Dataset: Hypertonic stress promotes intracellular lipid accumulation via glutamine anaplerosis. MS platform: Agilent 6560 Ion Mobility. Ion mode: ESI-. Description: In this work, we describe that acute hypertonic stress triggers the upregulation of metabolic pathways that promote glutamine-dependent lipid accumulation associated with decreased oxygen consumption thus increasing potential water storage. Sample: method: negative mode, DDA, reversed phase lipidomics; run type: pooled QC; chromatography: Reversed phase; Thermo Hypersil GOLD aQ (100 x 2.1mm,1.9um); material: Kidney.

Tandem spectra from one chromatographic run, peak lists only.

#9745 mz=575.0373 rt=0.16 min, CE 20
112.985 56
153.141 22
261.760 60
269.200 21
299.145 41
319.133 47
325.023 47
363.014 50
390.988 35
409.001 100
430.983 26
475.052 17
500.364 67
514.985 43

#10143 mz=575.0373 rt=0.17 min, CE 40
135.003 99
193.011 84
213.001 95
223.017 52
238.992 54
253.010 96
255.023 56
276.987 74
277.007 45
284.986 55
319.033 48
326.991 56
370.992 100
393.016 46

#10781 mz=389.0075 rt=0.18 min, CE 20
101.100 10
136.127 12
144.031 9
152.831 17
162.833 8
244.913 12
244.990 100
247.084 10
254.016 90
256.981 100
302.823 9
305.288 8
310.975 46
348.986 52

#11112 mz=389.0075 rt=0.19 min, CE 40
115.903 8
146.014 46
203.899 18
206.930 10
249.138 12
260.200 10
293.756 10
312.077 8
317.997 73
318.821 7
323.119 100
339.853 6
340.045 8
370.657 8

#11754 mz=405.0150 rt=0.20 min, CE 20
191.969 86
215.006 63
220.982 60
240.993 31
264.901 17
279.716 12
280.999 100
296.990 62
313.202 12
324.996 19
335.706 10
338.847 17
364.869 68
364.976 10

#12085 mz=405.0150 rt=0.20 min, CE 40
134.050 7
149.119 26
150.016 6
164.126 7
205.007 100
219.005 51
227.870 5
235.757 10
240.986 27
249.304 25
257.315 7
258.029 6
292.964 5
388.169 16

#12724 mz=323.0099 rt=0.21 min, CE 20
126.851 22
127.077 57
133.997 8
168.963 6
176.163 100
178.992 41
192.015 29
215.000 9
225.123 65
227.152 7
248.107 9
265.267 9
287.851 5
319.919 8

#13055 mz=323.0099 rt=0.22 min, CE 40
112.012 28
112.935 5
116.992 53
178.015 13
195.004 100
208.258 5
231.919 8
233.733 13
247.866 5
251.884 7
265.063 5
275.759 5
278.108 9
312.282 83

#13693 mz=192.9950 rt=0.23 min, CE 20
100.922 7
103.934 7
114.850 10
119.863 9
133.957 5
135.904 9
147.036 7
150.981 12
152.996 100
182.050 6
187.033 5
187.119 9
190.208 8
190.914 7

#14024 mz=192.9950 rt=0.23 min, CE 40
101.061 100
102.099 55
104.040 55
108.104 30
111.004 30
136.825 35
141.143 28
142.043 65
147.946 95
158.203 40
167.187 26
173.856 68
174.824 67
188.130 42

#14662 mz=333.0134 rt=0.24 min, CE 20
119.034 91
120.989 89
160.997 60
188.996 78
191.795 13
197.004 56
211.018 100
230.101 14
237.758 12
251.002 33
266.889 11
293.006 23
294.000 39
302.769 10

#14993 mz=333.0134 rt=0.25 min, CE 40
103.028 21
133.957 30
163.814 21
168.195 22
176.932 26
207.115 66
223.016 100
229.785 23
246.282 38
269.040 30
276.169 28
317.232 32
322.974 30
328.061 42
